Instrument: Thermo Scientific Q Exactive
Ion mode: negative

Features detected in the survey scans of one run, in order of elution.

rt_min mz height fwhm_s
14.54 814.016 3.3e5 13
14.54 645.975 3.1e5 12
14.54 809.981 1.9e5 13
14.54 750.978 1.7e5 12
14.54 763.984 1.6e5 16
14.56 118.969 9.5e5 16
14.56 895.017 7.5e5 21
14.56 141.966 6.7e5 42
14.56 836.948 3.7e5 16
14.56 722.982 3.0e5 8
14.56 387.785 1.9e5 50
14.56 97.000 1.8e5 15
14.58 143.023 8.4e5 65
14.58 469.362 6.4e5 13
14.58 735.006 4.3e5 11
14.58 972.982 3.7e5 13
14.58 97.026 3.5e5 11
14.58 466.023 3.4e5 9
14.58 820.960 3.3e5 31
14.58 701.022 3.1e5 12
14.58 570.007 1.7e5 12
14.60 808.979 9.6e5 27
14.60 124.001 6.9e5 59
14.60 635.014 5.0e5 17
14.60 570.091 5.0e5 8
14.60 286.991 4.8e5 7
14.60 550.611 4.4e5 15
14.60 575.494 4.1e5 11
14.60 850.483 3.6e5 23
14.60 204.988 3.1e5 7
14.60 734.013 2.9e5 11
14.60 652.011 1.8e5 8
14.60 844.961 1.7e5 12
14.60 265.016 1.7e5 9
14.62 920.084 9.1e5 8
14.62 633.536 4.0e5 16
14.62 657.497 4.0e5 16
14.62 817.008 3.2e5 8
14.65 122.985 7.1e5 11
14.65 308.030 5.4e5 39
14.65 977.018 4.2e5 17
14.65 887.029 3.5e5 19
14.65 764.025 1.6e5 13
14.65 429.023 1.5e5 26
14.65 223.917 1.3e5 8
14.65 554.010 1.2e5 11
14.67 778.990 3.3e5 13
14.67 149.055 2.9e5 9
14.71 890.981 6.8e5 17
14.71 879.502 5.5e5 33
14.71 905.010 3.4e5 31
14.71 608.989 3.2e5 32
14.73 926.965 3.2e5 17
14.73 690.992 3.1e5 14
14.73 632.536 2.7e5 10
14.73 306.199 1.8e5 23
14.73 255.233 1.5e5 20
14.73 698.999 1.4e5 8
14.73 969.033 1.3e5 11
14.76 645.517 7.6e5 39
14.76 616.496 6.6e5 15
14.76 718.045 5.1e5 10
14.76 604.515 4.1e5 25
14.76 776.007 2.7e5 19
14.78 128.004 1.6e5 10
14.80 468.711 9.1e5 8
14.80 786.016 1.3e5 16
14.80 768.981 1.2e5 24
14.83 551.446 7.4e5 8
14.83 444.984 6.8e5 31
14.83 493.993 6.6e5 40
14.83 468.694 6.1e5 8
14.83 633.546 5.1e5 8
14.83 526.987 4.9e5 43
14.83 785.515 4.3e5 18
14.83 646.018 3.8e5 27
14.83 744.513 3.3e5 7
14.83 85.595 1.2e5 14
14.85 919.999 9.0e5 15
14.85 810.023 5.3e5 21
14.85 921.548 3.4e5 12
14.85 675.040 1.5e5 11
14.87 974.028 4.0e5 12
14.87 140.910 1.4e5 7
14.89 903.505 3.9e5 8
14.92 550.618 7.3e5 9
14.92 867.016 4.9e5 12
14.92 619.018 4.4e5 7
14.92 709.977 1.7e5 10
14.94 715.539 9.3e5 17
14.94 703.011 7.5e5 19
14.94 551.455 6.0e5 8
14.94 632.525 4.8e5 9
14.94 920.502 4.8e5 34
14.94 674.538 4.6e5 14
14.94 768.481 4.3e5 6
14.94 659.001 4.1e5 8
14.94 209.999 3.0e5 10
14.94 757.002 2.6e5 28
14.96 779.999 9.2e5 30
14.96 744.012 8.0e5 9
14.96 826.015 7.4e5 14
14.96 944.005 6.9e5 9
14.96 455.013 6.8e5 42
14.96 472.036 6.7e5 26
14.96 142.075 6.1e5 8
14.96 756.499 6.0e5 14
14.96 908.017 5.7e5 21
14.96 949.019 4.5e5 8
14.96 821.503 4.3e5 15
14.96 897.498 4.3e5 58
14.96 699.001 3.7e5 5
14.99 469.362 8.6e5 9
14.99 862.002 7.7e5 29
14.99 739.500 6.2e5 9
14.99 537.016 5.8e5 35
14.99 805.027 3.6e5 20
14.99 633.555 3.5e5 8
14.99 621.007 3.0e5 6
14.99 608.990 3.0e5 7
14.99 928.030 2.9e5 9
14.99 908.517 2.8e5 14
14.99 155.032 2.8e5 18
14.99 691.185 2.5e5 41
14.99 764.026 1.2e5 12
15.01 390.033 7.3e5 34
15.01 633.533 5.0e5 11
15.01 592.492 4.4e5 6
15.01 862.505 3.3e5 7
15.01 292.003 3.1e5 14
15.01 715.637 2.8e5 9
15.01 891.483 2.4e5 15
15.01 783.024 1.5e5 15
15.01 469.706 1.4e5 10
15.02 785.013 6.5e5 19
15.02 780.500 5.1e5 6
15.02 732.015 4.1e5 7
15.02 714.425 2.7e5 2
15.03 662.009 6.1e5 16
15.03 698.498 6.0e5 3
15.03 892.026 3.9e5 6
15.03 374.004 2.8e5 22
15.03 972.983 2.7e5 7
15.03 846.529 1.6e5 6
15.03 986.009 7.9e5 23
15.03 879.001 6.8e5 36
15.03 846.028 5.2e5 2
15.03 650.011 4.8e5 4
15.03 487.001 4.4e5 2
15.03 563.012 4.1e5 4
15.03 826.515 3.0e5 27
15.03 128.004 2.8e5 2
15.03 873.983 2.7e5 9
15.03 586.998 1.4e5 4
15.03 605.015 1.2e5 6
15.04 963.050 5.4e5 23
15.04 887.030 4.1e5 7
15.04 305.855 2.8e5 50
15.04 781.002 2.6e5 2
15.04 977.018 2.6e5 7
15.04 510.024 6.9e5 7
15.04 82.003 6.3e5 30
15.04 895.016 6.0e5 5
15.04 486.005 4.9e5 8
15.04 903.505 4.0e5 4
15.04 776.007 3.7e5 2
15.04 823.007 3.0e5 2
15.04 918.980 2.5e5 2
15.05 568.009 6.9e5 4
15.05 404.003 5.5e5 9
15.05 741.003 4.1e5 11
15.05 569.005 3.4e5 10
15.05 364.978 2.9e5 6
15.05 733.011 2.6e5 2
15.05 582.979 1.4e5 2
15.05 120.016 5.5e5 3
15.05 149.055 3.6e5 43
15.05 404.998 3.5e5 4
15.05 694.004 2.5e5 2
15.05 504.995 2.4e5 3
15.06 657.497 5.7e5 3
15.06 709.978 4.7e5 3
15.06 858.010 2.4e5 2
15.06 636.015 1.2e5 3
15.06 242.965 4.5e5 14
15.06 592.028 3.2e5 19
15.06 313.104 3.2e5 3
15.06 550.624 3.1e5 2
15.06 509.987 2.5e5 3
15.06 594.989 2.3e5 4
15.06 306.196 2.1e5 5
15.06 944.508 1.2e5 3
15.07 672.969 3.7e5 5
15.07 627.975 3.5e5 2
15.07 322.000 3.5e5 2
15.07 631.955 2.3e5 5
15.07 529.986 1.4e5 2
15.07 746.986 1.3e5 3
15.07 387.262 8.2e5 2
15.07 533.991 7.9e5 5
15.07 754.973 4.7e5 5
15.07 836.976 3.2e5 4
15.07 322.995 2.8e5 2
15.07 429.022 2.6e5 3
15.07 267.090 2.5e5 3
15.07 626.943 2.5e5 3
15.07 576.997 2.4e5 2
15.07 814.017 2.2e5 6
15.07 471.007 2.1e5 2
15.07 140.798 1.5e5 2
15.08 442.992 5.6e5 6
15.08 360.989 5.4e5 10
15.08 469.346 4.0e5 3
15.08 926.964 3.9e5 4
15.08 778.991 3.2e5 5
15.08 844.962 2.9e5 7
15.08 673.027 2.6e5 13
15.08 614.985 5.8e5 9
15.08 411.990 5.7e5 8
15.08 590.966 4.7e5 6
15.08 696.989 4.5e5 6
15.08 750.979 3.9e5 2
15.09 386.788 7.1e5 3
15.09 82.003 5.0e5 6
15.09 680.956 4.1e5 6
15.09 832.981 2.8e5 3
15.09 227.086 2.5e5 3
15.09 200.053 2.4e5 2
15.09 544.940 2.3e5 7
15.09 860.993 2.2e5 4
15.09 539.956 2.0e5 2
15.09 553.987 1.9e5 4
15.09 534.492 2.0e5 2
15.10 508.963 3.3e5 3
15.10 545.971 2.1e5 3
15.10 623.968 2.0e5 3
15.10 658.975 1.9e5 4
15.10 918.980 1.6e5 3
15.10 142.996 7.0e5 17
15.10 550.949 6.8e5 6
15.10 532.982 5.1e5 9
15.10 762.959 3.4e5 5
15.10 521.968 2.5e5 4
15.10 586.973 2.4e5 6
15.11 524.995 2.3e5 4
15.11 472.003 2.3e5 2
15.11 668.976 3.5e5 4
15.11 588.904 2.3e5 8
15.11 265.016 1.9e5 5
15.11 284.962 1.9e5 2
15.11 672.943 1.8e5 4
15.12 305.189 8.7e5 4
15.12 387.264 5.3e5 3
15.12 182.012 4.6e5 13
15.12 389.290 4.5e5 42
15.12 670.906 2.6e5 3
15.12 549.951 2.3e5 13
15.12 128.004 1.7e5 3
15.12 752.910 1.4e5 3
15.12 390.000 5.4e5 20
15.12 142.074 3.9e5 2
15.12 426.961 2.1e5 3
15.12 217.003 1.4e5 4
15.13 450.979 5.0e5 11
15.13 278.986 3.3e5 15
15.13 267.090 2.8e5 7
15.13 283.028 1.6e5 6
15.13 183.013 1.4e5 4
15.13 74.024 1.6e5 1
15.13 343.982 1.2e5 5
15.13 740.976 1.2e5 4
15.14 307.997 3.7e5 6
15.14 417.321 2.4e5 4
15.14 119.035 1.8e5 5
15.14 412.991 1.1e5 5
15.14 201.020 7.1e5 8
15.14 122.022 5.5e5 14
15.14 225.994 4.7e5 9
15.14 265.074 4.1e5 8
15.14 462.937 3.2e5 10
15.14 402.916 2.8e5 12
15.14 506.900 2.4e5 7
15.14 448.003 1.4e5 2
15.14 231.135 1.2e5 2
15.15 171.139 2.6e5 173
15.15 598.954 1.4e5 3
15.15 121.021 1.4e5 5
15.15 236.065 6.9e5 10
15.15 468.945 6.3e5 7
15.15 76.970 2.8e5 5
15.15 484.919 2.5e5 11
15.15 118.041 2.5e5 43
15.15 318.068 2.0e5 5
15.15 375.178 1.8e5 3
15.15 328.058 1.5e5 5
15.16 180.037 7.8e5 7
15.16 158.989 3.9e5 58
15.16 215.015 3.0e5 6
15.16 352.212 2.3e5 9
15.16 324.083 1.5e5 4
15.16 197.048 7.0e5 6
15.16 368.976 5.5e5 10
15.16 222.029 3.7e5 4
15.16 166.983 3.1e5 8
15.16 186.038 2.1e5 3
15.16 566.921 1.9e5 6
15.16 258.047 1.8e5 4
15.16 85.999 1.7e5 2
15.16 281.051 1.7e5 4
15.17 380.934 5.0e5 15
15.17 386.942 4.6e5 9
15.17 137.027 3.2e5 6
15.17 304.939 2.7e5 14
15.17 101.006 2.6e5 3
15.17 117.001 2.6e5 6
15.17 303.033 1.9e5 3
15.17 344.958 1.6e5 5
15.17 93.046 1.5e5 5
15.17 179.976 3.3e5 25
15.17 424.898 2.4e5 10
15.17 118.051 2.4e5 18
15.17 238.910 1.8e5 25
15.17 185.076 1.8e5 5
15.18 224.999 1.2e5 3
15.18 197.093 1.1e5 2
15.18 135.045 2.3e5 15
15.18 101.006 2.2e5 2
15.18 217.011 1.2e5 4
15.18 176.044 1.2e5 6
15.19 235.181 1.5e5 7
15.19 160.962 1.3e5 14
15.19 136.051 1.2e5 8
15.19 342.895 2.8e5 16
15.19 104.035 2.6e5 15
15.19 180.977 1.8e5 19
15.20 196.994 9.0e5 14
15.20 105.989 4.9e5 4
15.20 316.059 1.3e5 8
15.20 145.061 1.2e5 9
15.20 106.041 2.0e5 2
15.20 257.015 1.2e5 8
15.21 233.086 3.2e5 4
15.22 134.047 7.2e5 7
15.22 147.067 4.6e5 4
15.22 286.973 3.5e5 14
15.22 96.939 3.0e5 7
15.22 129.092 1.7e5 75
15.22 220.899 1.7e5 9
15.22 116.934 1.3e5 3
15.22 146.024 1.2e5 50
15.22 78.937 1.1e5 5
15.22 105.037 6.8e5 4
15.22 224.165 4.9e5 12
15.22 82.003 2.3e5 4
15.22 114.936 1.7e5 2
15.22 179.048 1.3e5 14
15.22 92.034 1.2e5 6
15.23 100.009 1.5e5 21
15.23 265.093 1.3e5 2
15.24 76.970 1.9e5 3
15.24 116.071 7.1e5 6
15.24 105.989 6.7e5 2
15.24 242.079 4.8e5 85
15.24 96.938 3.7e5 4
15.24 527.969 3.6e5 36
15.24 320.913 3.1e5 16
15.24 260.892 2.7e5 20
15.24 178.895 1.3e5 11
15.24 223.130 1.2e5 4
15.25 258.986 1.9e5 16
15.25 157.994 2.3e5 38
15.25 78.936 1.3e5 7
15.26 204.970 3.3e5 29
15.27 98.974 2.2e5 13
15.27 162.940 1.5e5 7
15.28 116.071 5.7e5 2
15.28 115.040 3.9e5 26
15.28 96.999 3.7e5 9
15.28 101.060 3.0e5 23
15.28 240.947 1.5e5 19
15.28 98.974 2.1e5 1
15.28 278.932 1.2e5 26
15.29 96.939 3.7e5 2
15.30 119.976 1.8e5 11
15.30 298.931 8.7e5 27
15.30 96.938 3.5e5 1
15.30 223.123 2.0e5 10
15.30 276.949 1.5e5 31
15.31 83.025 5.9e5 9
15.31 97.000 3.7e5 1
15.31 239.039 1.9e5 6
15.31 82.003 1.7e5 7
15.31 168.043 2.8e5 81
15.31 78.981 1.4e5 12
15.32 115.920 1.5e5 14
15.32 222.914 2.5e5 8
15.33 101.981 2.5e5 12
15.33 76.970 2.3e5 5
15.33 278.000 2.1e5 7
15.33 633.126 1.7e5 27
